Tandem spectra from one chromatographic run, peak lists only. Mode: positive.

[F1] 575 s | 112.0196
masses: [109.0937, 108.9422, 107.0130, 106.0159, 101.0168, 100.0154, 90.0007, 88.0055, 79.0009]
heights: [25, 20, 83, 89, 85, 79, 90, 94, 100]

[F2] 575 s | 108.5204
masses: [104.2752, 102.5027, 98.2490]
heights: [49, 100, 69]

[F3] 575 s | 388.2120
masses: [386.3124, 386.2499, 371.2290, 370.8805, 355.1714, 355.0590, 350.3590, 342.1912, 341.1960, 332.0349, 329.1580, 284.1487, 283.1845, 267.1576, 263.0795, 259.1255, 197.0802, 184.1423, 183.0999, 183.0165, 163.0772, 105.0378]
heights: [92, 47, 60, 46, 74, 44, 26, 67, 46, 39, 86, 35, 100, 42, 44, 43, 65, 51, 22, 69, 67, 72]

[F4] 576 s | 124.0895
masses: [124.0901, 115.9650, 104.9971, 74.9138]
heights: [100, 2, 2, 2]

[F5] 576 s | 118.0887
masses: [118.0885, 100.0442]
heights: [100, 11]

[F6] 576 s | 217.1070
masses: [217.1055, 201.1107, 175.9807, 175.0985, 174.1135, 135.9402, 91.0258, 83.0226]
heights: [100, 9, 15, 9, 16, 8, 22, 9]

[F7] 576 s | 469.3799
masses: [469.3773, 467.3767, 425.3113, 423.2504, 421.3646, 410.2545, 341.2476, 337.1094, 330.8083, 302.9599, 287.1780, 268.0226, 242.2863, 203.0775, 203.0520, 181.8728, 172.1189, 169.0079, 133.0861, 130.1575, 125.0854, 123.0440]
heights: [100, 20, 20, 27, 22, 18, 25, 23, 19, 21, 18, 19, 17, 17, 18, 17, 36, 18, 23, 32, 24, 18]

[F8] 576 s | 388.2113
masses: [386.3903, 386.3160, 386.2524, 386.2223, 371.2751, 365.0012, 352.2667, 351.2936, 349.1806, 343.2186, 342.1992, 341.1945, 338.3565, 323.9639, 299.1419, 291.8671, 287.0984, 282.9338, 233.1930, 163.0813, 119.0854, 96.9236]
heights: [63, 86, 78, 88, 85, 93, 100, 82, 74, 53, 47, 71, 48, 51, 58, 58, 64, 79, 59, 68, 85, 100]

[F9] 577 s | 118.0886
masses: [118.0869, 100.0759]
heights: [100, 16]

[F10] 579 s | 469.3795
masses: [469.3817, 467.3968, 467.3495, 466.5334, 455.1826, 454.4407, 433.4464, 430.0430, 337.1083, 303.0257, 287.1794, 188.9259, 180.9897, 177.1165, 172.1168, 166.0953, 162.9998, 147.1237, 146.8947, 130.1580, 116.0528, 108.0891]
heights: [100, 45, 20, 28, 21, 21, 25, 31, 26, 27, 20, 32, 21, 20, 65, 21, 23, 22, 22, 21, 24, 24]

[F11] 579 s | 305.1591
masses: [305.1586, 303.1483, 303.1191, 293.6869, 289.1364, 288.1672, 283.1914, 276.9839, 265.0242, 263.8960, 257.9048, 256.9640, 252.1750, 250.8572, 248.1131, 245.8763, 227.8932, 212.2462, 190.9010, 182.1222, 160.8271, 157.0805]
heights: [100, 10, 6, 16, 8, 14, 11, 9, 7, 11, 10, 11, 6, 9, 8, 5, 8, 10, 9, 10, 12, 14]

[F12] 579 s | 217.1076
masses: [217.1058, 207.7870, 201.1192, 200.1000, 171.1024, 136.0909, 80.9492]
heights: [100, 19, 19, 13, 20, 32, 17]

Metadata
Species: Homo sapiens
Instrument: maXis
Preparation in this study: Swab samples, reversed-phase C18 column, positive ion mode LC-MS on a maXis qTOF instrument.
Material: swab, eye
Method: C18 column, positive mode, maXis
Study: Surferbiome Morocco
